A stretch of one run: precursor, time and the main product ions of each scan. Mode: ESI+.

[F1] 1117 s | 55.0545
55.0545 100; 53.0389 34; 53.0025 17; 51.0232 2

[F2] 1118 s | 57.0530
57.0530 100; 53.0025 2

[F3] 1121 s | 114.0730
72.9370 100; 90.9475 39; 108.9581 6

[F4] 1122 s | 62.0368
62.0368 100; 59.5212 20; 58.5217 3; 54.3993 3

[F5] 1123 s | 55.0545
55.0545 100; 53.0389 35; 53.0025 15; 51.0233 2

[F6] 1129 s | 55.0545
55.0545 100; 53.0389 36; 53.0025 18; 51.0233 2

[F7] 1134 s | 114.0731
72.9370 100; 90.9475 45; 108.9581 8

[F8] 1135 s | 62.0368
62.0368 100; 59.5213 17; 55.9488 3

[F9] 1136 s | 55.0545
55.0545 100; 53.0389 38; 53.0025 17

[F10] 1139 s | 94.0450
71.0291 100; 80.0343 70; 53.0388 11; 92.0524 10

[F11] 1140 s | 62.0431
62.0432 100; 59.5213 12; 58.9981 4

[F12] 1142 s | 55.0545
55.0545 100; 53.0389 40; 53.0025 18; 51.0233 2

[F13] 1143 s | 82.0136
71.0290 100; 80.0342 42; 58.9980 28; 56.9650 27; 77.0082 20; 53.0025 9; 80.0576 5

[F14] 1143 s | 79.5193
53.0025 100; 56.9650 52; 55.0181 15; 67.5099 13; 53.0389 13; 76.5151 10; 71.0127 5; 52.0310 4

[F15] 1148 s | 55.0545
55.0545 100; 53.0389 38; 53.0025 16; 51.0233 2

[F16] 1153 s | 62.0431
62.0432 100; 59.5212 12; 60.1871 2

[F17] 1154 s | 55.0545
55.0545 100; 53.0389 38; 53.0025 17

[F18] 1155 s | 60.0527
60.0446 100; 60.0810 23

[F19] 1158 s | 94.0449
71.0290 100; 80.0344 50; 53.0389 30; 90.9518 13

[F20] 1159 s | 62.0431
62.0432 100; 59.5213 8; 60.0216 3; 53.0680 3

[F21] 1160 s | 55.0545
55.0545 100; 53.0389 30; 53.0025 15; 51.0233 1

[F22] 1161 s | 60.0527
60.0446 100; 60.0809 25

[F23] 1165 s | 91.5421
72.9370 100; 73.0466 29; 65.0387 13; 73.9374 7; 55.9347 7; 62.9898 6; 61.0106 6

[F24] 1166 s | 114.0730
72.9370 100; 90.9475 52; 108.9581 11; 86.0711 8; 91.0572 6

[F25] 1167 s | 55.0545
55.0545 100; 53.0388 40; 53.0025 21; 51.0233 2

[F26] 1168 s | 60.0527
60.0446 100; 60.0809 27; 60.0527 20

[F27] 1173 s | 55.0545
55.0545 100; 53.0389 33; 53.0025 17; 51.0233 2

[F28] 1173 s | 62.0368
62.0368 100; 59.5213 10; 58.7441 3

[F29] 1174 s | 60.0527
60.0446 100; 60.0810 30; 60.0527 21

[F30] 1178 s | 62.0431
62.0432 100; 59.5213 7; 60.0788 2

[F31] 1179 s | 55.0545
55.0545 100; 53.0389 37; 53.0025 14; 51.0233 1

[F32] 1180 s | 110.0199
105.0032 100; 100.0242 41; 86.9926 41; 82.0651 37; 68.9821 10; 82.0135 6; 68.0576 6; 93.9718 6; 67.0417 5

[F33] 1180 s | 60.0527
60.0446 100; 60.0810 32; 60.0527 23

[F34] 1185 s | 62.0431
62.0432 100; 59.5214 5; 56.0263 2

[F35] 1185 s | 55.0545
55.0545 100; 53.0389 40; 53.0025 18

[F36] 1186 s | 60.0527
60.0446 100; 60.0810 34; 60.0527 25

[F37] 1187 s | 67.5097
56.9650 100; 65.0385 8; 51.5664 5; 56.9421 5

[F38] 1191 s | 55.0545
55.0545 100; 53.0389 35; 53.0025 18

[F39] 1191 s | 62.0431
62.0431 100; 59.5212 6; 55.9974 2

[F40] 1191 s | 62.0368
62.0369 100; 59.5213 13

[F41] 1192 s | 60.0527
60.0446 100; 60.0809 38; 60.0527 29

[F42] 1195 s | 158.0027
125.0023 100; 106.9917 27; 97.0075 20; 111.9681 14; 129.9788 14; 70.9418 6; 112.0756 5

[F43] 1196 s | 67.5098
56.9650 100; 65.0387 11; 67.5098 7; 60.4637 6

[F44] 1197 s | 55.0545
55.0545 100; 53.0389 34; 53.0025 16; 51.0233 1

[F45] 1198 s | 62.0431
62.0432 100; 59.5212 5

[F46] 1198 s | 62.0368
62.0368 100; 59.5211 9

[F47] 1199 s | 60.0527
60.0446 100; 60.0810 36; 60.0527 33

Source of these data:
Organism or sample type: Homo sapiens
This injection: treatment: smokers; material: urine; method: LC-MS/MS positive, data-dependent MS2 setting IE2
Project: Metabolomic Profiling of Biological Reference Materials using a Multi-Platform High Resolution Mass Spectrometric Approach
